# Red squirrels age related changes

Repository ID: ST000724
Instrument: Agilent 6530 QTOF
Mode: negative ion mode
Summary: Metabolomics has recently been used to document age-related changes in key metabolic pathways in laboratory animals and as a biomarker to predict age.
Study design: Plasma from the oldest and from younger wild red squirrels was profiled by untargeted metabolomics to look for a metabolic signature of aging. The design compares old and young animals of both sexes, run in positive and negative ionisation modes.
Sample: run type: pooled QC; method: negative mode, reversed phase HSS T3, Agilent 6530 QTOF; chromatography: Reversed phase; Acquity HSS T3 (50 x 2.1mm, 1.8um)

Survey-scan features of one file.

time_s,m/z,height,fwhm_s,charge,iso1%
1311,283.233,1.4e3,8,-,-
1312,120.997,8.5e3,3,-,-
1312,620.275,7.7e3,4,1,29
1312,328.099,5.3e3,5,-,-
1312,878.524,5.3e3,3,1,61
1312,429.195,3.1e3,3,-,-
1312,359.114,2.9e3,4,1,24
1312,688.263,2.4e3,4,-,-
1312,882.549,1.9e3,4,1,46
1312,502.294,9.0e3,4,1,37
1312,648.262,8.2e3,4,1,45
1312,698.290,5.7e3,4,1,38
1312,556.298,1.8e3,3,-,-
1312,812.543,1.7e3,4,1,51
1312,419.300,1.5e3,3,-,-
1313,243.197,4.6e3,4,-,-
1313,692.272,2.4e3,4,1,48
1313,497.291,2.1e3,2,-,-
1313,882.543,1.9e3,5,1,47
1313,766.281,1.6e3,5,-,-
1313,946.615,1.5e3,3,-,-
1313,516.288,1.5e3,4,-,-
1313,284.224,1.5e3,4,-,-
1313,595.292,1.3e3,9,-,-
1313,449.153,3.4e3,2,1,33
1313,545.243,1.4e3,4,-,-
1314,542.252,3.8e3,4,1,27
1314,610.247,2.5e3,6,1,32
1314,530.283,2.4e3,3,-,-
1314,967.580,2.2e3,4,1,59
1314,574.188,2.0e3,4,-,-
1314,962.500,1.8e3,3,1,66
1314,952.479,1.3e3,3,1,42
1315,852.471,4.3e3,4,1,44
1315,496.105,3.5e3,3,-,-
1315,506.129,3.5e3,3,-,-
1315,269.212,2.4e3,7,-,-
1315,381.257,1.8e3,17,-,-
1315,743.275,1.6e3,3,-,-
1315,498.103,1.6e3,4,-,-
1315,237.188,1.3e3,4,-,-
1315,675.361,1.3e3,3,-,-
1315,513.174,5.1e3,4,1,31
1315,73.030,4.4e3,4,-,-
1315,416.172,3.6e3,4,-,-
1315,380.202,3.3e3,3,-,-
1315,531.135,3.0e3,3,1,33
1315,335.218,2.8e3,5,1,18
1315,507.152,2.5e3,3,-,-
1315,299.249,2.3e3,6,-,-
1315,697.428,2.0e3,4,1,51
1315,503.144,1.9e3,3,-,-
1315,517.117,1.7e3,3,-,-
1315,581.164,1.6e3,4,-,-
1315,525.133,1.4e3,3,-,-
1315,475.137,1.4e3,3,-,-
1315,845.377,1.4e3,3,-,-
1315,624.262,1.3e3,5,-,-
1316,357.263,4.3e3,4,1,23
1316,450.264,2.8e3,3,-,-
1316,727.446,2.4e3,3,-,-
1316,619.290,2.1e3,7,-,-
1316,155.108,2.1e3,3,-,-
1316,790.560,2.0e3,4,1,50
1316,582.263,1.4e3,3,-,-
1316,528.287,9.4e3,5,1,26
1316,369.213,5.1e3,3,1,28
1316,271.228,4.7e3,3,1,22
1316,305.249,4.0e3,4,-,-
1316,606.304,3.9e3,6,1,31
1316,285.244,3.5e3,3,-,-
1316,842.550,1.8e3,3,1,48
1316,385.219,1.7e3,5,-,-
1316,596.279,1.5e3,5,1,40
1317,371.222,3.8e3,4,1,24
1317,309.173,3.7e3,13,1,17
1317,401.253,2.0e3,3,-,-
1318,475.304,8.1e3,3,-,-
1318,429.301,7.9e3,3,1,32
1318,433.297,6.8e3,4,1,29
1318,467.304,2.4e3,3,1,40
1318,497.290,1.6e3,2,-,-
1318,293.216,2.0e3,4,-,-
1319,816.569,3.0e3,4,-,-
1319,369.219,3.0e3,5,-,-
1319,453.161,1.5e3,5,-,-
1319,896.533,1.4e3,3,-,-
1320,622.290,7.4e3,4,-,-
1320,624.286,2.9e3,3,-,-
1320,690.278,2.6e3,4,1,33
1320,762.275,1.6e3,4,1,40
1320,449.293,1.4e3,4,-,-
1320,704.244,1.3e3,6,1,51
1320,451.304,1.3e3,4,-,-
1320,504.310,8.1e3,4,1,30
1320,700.307,6.7e3,4,1,34
1320,694.287,3.6e3,4,1,37
1320,712.262,1.9e3,4,1,31
1320,134.864,1.6e3,3,-,-
1321,462.381,1.7e3,2,-,-
1321,132.869,1.4e3,19,-,-
1321,836.546,1.3e3,3,-,-
1322,317.212,4.4e3,4,-,-
1322,361.239,3.6e3,6,1,24
1322,179.056,1.7e3,13,-,-
1322,899.591,1.5e3,3,1,57
1322,257.209,1.3e3,5,-,-
1322,544.266,7.8e3,3,1,31
1322,337.238,6.0e3,3,1,23
1322,173.926,4.7e3,7,-,-
1322,957.594,4.1e3,3,1,53
1322,129.936,3.8e3,10,-,-
1322,660.260,3.6e3,4,1,39
1322,674.275,3.5e3,4,1,47
1322,314.118,3.4e3,2,-,-
1322,576.203,2.5e3,4,1,41
1322,598.248,1.7e3,5,1,45
1322,146.925,1.7e3,9,-,-
1322,718.280,1.6e3,4,1,53
1322,325.232,1.6e3,4,-,-
1322,102.937,1.5e3,3,-,-
1322,662.287,1.5e3,3,-,-
1322,953.577,1.4e3,3,-,-
1323,594.304,4.9e3,4,1,39
1323,617.406,3.0e3,3,1,44
1323,602.301,3.0e3,3,-,-
1323,646.291,2.8e3,4,1,34
1323,724.302,2.8e3,4,1,30
1323,584.285,1.8e3,4,-,-
1323,714.269,1.5e3,3,1,42
1323,680.298,1.5e3,3,-,-
1323,215.032,1.3e3,9,-,-
1323,118.927,1.3e3,14,-,-
1323,119.908,2.1e3,12,-,-
1323,981.595,1.9e3,3,1,55
1323,534.239,1.7e3,4,-,-
1323,977.567,1.7e3,3,-,-
1323,604.299,1.4e3,3,-,-
1324,450.335,7.2e3,3,1,32
1324,568.270,5.1e3,3,-,-
1324,163.897,2.9e3,10,-,-
1324,498.319,2.6e3,3,1,39
1324,438.262,2.5e3,3,-,-
1324,583.321,2.2e3,3,-,-
1324,347.257,1.5e3,4,-,-
1324,248.961,2.1e3,48,-,-
1324,98.939,1.8e3,14,-,-
1324,558.242,1.7e3,3,1,42
1324,592.279,1.5e3,3,-,-
1324,467.319,1.4e3,6,-,-
1325,279.164,5.1e3,6,1,18
1325,552.327,4.0e3,3,-,-
1325,407.287,3.1e3,4,-,-
1325,389.255,2.5e3,3,-,-
1325,145.925,2.1e3,14,-,-
1325,146.927,1.6e3,9,-,-
1325,469.317,3.8e3,3,1,28
1325,271.227,2.9e3,3,1,24
1325,128.950,2.4e3,6,-,-
1325,115.921,1.5e3,7,-,-
1325,540.332,1.4e3,7,-,-
1325,312.171,1.4e3,7,-,-
1325,242.942,1.3e3,5,-,-
1326,335.221,8.1e3,3,1,20
1326,832.570,6.5e3,3,1,53
1326,298.246,5.2e3,4,-,-
1326,435.311,3.0e3,4,1,29
1326,768.290,1.8e3,2,-,-
1326,351.251,1.8e3,4,-,-
1326,463.298,1.6e3,5,-,-
1327,636.261,8.9e3,3,1,47
1327,700.306,5.4e3,2,1,36
1327,694.287,3.0e3,2,-,-
1327,816.574,2.8e3,3,1,55
1327,227.201,2.6e3,3,-,-
1327,365.231,2.5e3,4,-,-
1327,624.288,2.4e3,2,-,-
1327,486.343,2.3e3,4,-,-
1327,840.511,1.9e3,3,-,-
1327,712.259,1.6e3,2,-,-
1327,401.291,4.5e3,4,1,34
1327,269.213,2.3e3,4,-,-
1327,379.268,2.1e3,8,-,-
1327,466.297,1.8e3,2,-,-
1327,621.366,1.6e3,4,-,-
1327,868.569,1.4e3,3,-,-
1328,213.186,2.7e3,3,-,-
1328,447.191,2.3e3,2,-,-
1328,699.431,1.3e3,2,-,-
1328,955.710,5.5e3,2,-,-
1328,701.449,4.4e3,2,-,-
1328,386.199,3.8e3,4,-,-
1328,382.182,3.8e3,4,-,-
1328,621.505,3.3e3,3,-,-
1328,703.449,2.0e3,2,-,-
1329,842.591,7.2e3,3,1,53
1329,399.188,3.0e3,4,1,38
1329,300.418,1.5e3,4,-,-
1329,602.304,1.4e3,4,-,-
1329,335.234,8.1e3,6,1,23
1329,279.233,2.1e3,2,-,-
1330,528.309,3.0e3,5,-,-
1330,953.566,6.7e3,3,1,63
1330,977.564,6.3e3,3,1,57
1330,479.302,4.0e3,4,-,-
1330,576.204,3.9e3,4,1,38
1330,600.207,1.7e3,3,-,-
1331,410.140,8.2e3,3,1,32
1331,249.184,3.0e3,4,-,-
1331,490.295,2.0e3,4,-,-
1331,794.592,9.0e3,3,1,47
1331,544.269,7.3e3,3,1,24
1331,469.318,6.7e3,3,-,-
1331,295.228,4.1e3,4,1,19
1331,568.268,3.9e3,3,-,-
1331,441.314,1.8e3,4,-,-
1332,626.278,6.8e3,4,-,-
1332,480.310,5.2e3,3,-,-
1332,451.306,4.0e3,4,-,-
1332,225.185,2.9e3,3,-,-
1332,487.304,2.1e3,3,-,-
1332,455.267,1.8e3,3,-,-
1332,351.253,3.6e3,3,1,21
1332,333.221,3.1e3,8,1,26
1332,947.614,2.6e3,3,1,53
1332,614.336,1.7e3,5,-,-
1333,349.239,7.9e3,3,1,22
1333,397.292,3.4e3,3,-,-
1333,546.319,2.5e3,3,-,-
1333,634.327,1.4e3,6,-,-
1333,844.572,1.4e3,3,-,-
1333,868.571,1.4e3,3,1,54
1333,257.212,6.2e3,3,1,15
1333,622.291,3.1e3,5,1,52
1333,305.250,1.8e3,4,-,-
1333,694.281,1.5e3,5,-,-
1333,366.264,1.4e3,4,-,-
1333,110.976,1.3e3,8,-,-
1334,213.185,5.4e3,3,1,14
1334,375.254,4.4e3,3,1,29
1334,700.305,3.4e3,4,1,30
1334,342.114,2.1e3,3,-,-
1334,281.173,2.0e3,3,-,-
1334,323.175,1.8e3,7,-,-
1334,305.247,1.7e3,5,-,-
1334,595.386,1.4e3,5,-,-
1334,690.276,1.4e3,5,-,-
1334,275.169,1.4e3,4,-,-
1335,882.585,4.3e3,3,1,58
1335,174.955,3.5e3,5,-,-
1335,463.293,2.2e3,6,-,-
1335,128.950,2.1e3,6,-,-
1335,119.908,2.0e3,6,-,-
1335,136.892,1.8e3,5,-,-
1335,593.275,1.6e3,10,-,-
1335,580.316,9.1e3,4,1,30
1335,385.237,6.6e3,3,-,-
1335,658.333,4.7e3,3,1,29
1335,381.259,4.3e3,5,1,28
1335,399.234,4.0e3,3,-,-
1335,134.892,3.5e3,6,-,-
1335,908.599,2.8e3,3,1,55
1335,369.238,2.8e3,5,-,-
1335,117.929,2.1e3,6,-,-
1335,98.940,1.6e3,7,-,-
1335,512.332,1.5e3,3,-,-
1336,319.263,8.1e3,3,1,26
1336,163.897,2.1e3,6,-,-
1336,464.285,2.0e3,6,-,-
1336,401.228,1.8e3,2,-,-
1336,411.306,1.5e3,4,-,-
1336,744.294,1.5e3,6,-,-
1337,612.262,8.2e3,6,1,36
1337,614.346,8.0e3,3,1,32
1337,502.294,7.1e3,4,-,-
1337,577.375,6.5e3,3,-,-
1337,676.303,5.0e3,3,-,-
1337,598.291,4.9e3,3,-,-
1337,792.576,3.8e3,3,1,48
1337,461.327,3.3e3,4,1,30
1337,409.275,3.0e3,4,1,44
1337,670.287,2.8e3,3,1,39
1337,834.586,1.9e3,2,-,-
1337,600.290,1.9e3,4,-,-
1337,816.510,1.7e3,7,-,-
1337,794.585,1.6e3,2,-,-
1337,688.264,1.6e3,2,-,-
1337,487.293,6.0e3,3,1,26
1337,511.295,2.3e3,3,-,-
1337,426.172,1.9e3,4,-,-
1337,629.517,1.5e3,3,1,46
1337,643.534,1.4e3,3,-,-
1338,481.314,4.7e3,6,-,-
1338,343.082,5.1e3,4,1,18
1338,255.231,1.7e3,6,-,-
1338,544.332,1.5e3,5,-,-
1339,661.433,6.3e3,3,1,39
1339,271.228,5.9e3,3,1,20
1339,534.305,1.5e3,7,-,-
1339,380.280,1.4e3,3,-,-
1340,631.476,6.6e3,3,1,52
1340,645.492,6.5e3,3,1,53
1340,820.549,1.9e3,5,1,66
1340,428.132,1.9e3,4,-,-
1340,703.339,1.6e3,3,-,-
1340,327.254,7.3e3,3,1,21
1340,295.227,4.4e3,6,1,20
1340,520.268,2.7e3,4,1,29
1340,806.502,2.5e3,8,1,52
1340,368.196,2.4e3,3,-,-
1341,973.625,7.7e3,3,1,59
1341,275.201,6.5e3,3,1,20
1341,413.272,2.7e3,3,1,35
1341,844.551,2.0e3,4,1,64
1341,512.337,1.5e3,3,-,-
1341,997.625,5.6e3,3,1,55
1341,800.510,1.8e3,5,1,48
1341,670.293,1.7e3,5,-,-
1341,424.302,1.3e3,5,-,-
1342,676.299,6.7e3,4,1,37
1342,423.311,3.9e3,4,-,-
1342,319.189,3.7e3,3,-,-
1342,598.289,2.9e3,4,1,38
1342,380.132,2.8e3,4,-,-
1342,331.244,1.6e3,3,-,-
1342,856.519,1.6e3,4,1,63
1342,738.277,1.5e3,3,1,39
1342,650.298,1.3e3,6,-,-
1342,460.284,5.3e3,3,-,-
1342,662.278,3.4e3,3,1,44
1342,648.307,2.6e3,3,-,-
1342,726.324,2.5e3,3,1,41
1342,313.271,1.8e3,6,-,-
1342,744.293,1.6e3,3,-,-
1342,353.202,1.6e3,7,-,-
1342,583.475,1.5e3,4,-,-
1342,850.528,1.5e3,4,1,71
1342,720.305,1.4e3,3,-,-
1342,597.492,1.4e3,3,-,-
1343,578.346,4.8e3,3,1,37
1343,409.305,4.6e3,3,1,21
1343,325.273,3.5e3,4,1,28
1343,662.274,2.8e3,4,1,55
1343,700.293,1.5e3,3,-,-
1343,447.309,1.5e3,10,1,40
1343,367.243,6.7e3,3,-,-
1343,682.333,5.2e3,3,1,34
1343,381.260,5.1e3,4,1,35
1343,373.167,3.4e3,5,1,26
1343,365.267,2.9e3,5,1,23
1343,369.243,2.5e3,4,1,33
1343,174.954,2.4e3,4,-,-
1343,389.270,2.3e3,7,1,38
1343,163.897,2.2e3,5,-,-
1343,407.280,2.2e3,3,1,34
1343,119.908,2.1e3,4,-,-
1343,686.276,1.7e3,3,-,-
1343,433.295,1.7e3,4,1,44
1343,588.328,1.6e3,5,-,-
1343,128.950,1.6e3,6,-,-
1343,146.924,1.6e3,15,-,-
1343,241.216,1.5e3,4,-,-
1344,550.352,9.3e3,3,-,-
1344,451.308,5.8e3,3,-,-
1344,441.281,3.5e3,3,-,-
1344,239.200,3.5e3,7,1,19
1344,594.283,2.5e3,3,-,-
1344,341.269,1.7e3,3,1,38
1344,505.352,1.6e3,3,-,-
1344,102.935,1.3e3,8,-,-
1344,473.362,6.5e3,3,1,31
1344,173.927,3.4e3,10,-,-
1344,239.202,3.0e3,6,1,23
1344,129.936,2.9e3,10,-,-
1344,544.319,2.6e3,5,-,-
1344,692.289,1.5e3,4,-,-
1344,465.318,1.5e3,6,-,-
1344,770.308,1.5e3,2,-,-
1344,134.864,1.4e3,11,-,-
1345,652.294,9.2e3,6,1,45
1345,826.528,4.3e3,6,1,51
1345,393.287,2.7e3,8,-,-
1345,636.335,1.8e3,4,-,-
1345,714.278,1.7e3,6,-,-
1345,462.302,1.5e3,3,-,-
1346,570.350,1.6e3,7,-,-
1346,421.205,1.8e3,3,1,32
1347,400.216,9.2e3,3,-,-
1347,385.239,4.5e3,3,1,34
1347,281.248,2.0e3,4,-,-
1347,467.328,1.9e3,5,-,-
1347,395.187,1.5e3,3,-,-
1347,409.297,5.6e3,3,1,26
1347,957.597,5.2e3,3,1,60
1347,578.221,3.2e3,3,1,42
1347,321.237,2.8e3,4,-,-
1347,906.591,1.8e3,4,1,46
1348,638.278,6.2e3,7,1,47
1348,987.644,4.0e3,3,1,53
1348,982.993,3.9e3,3,1,26
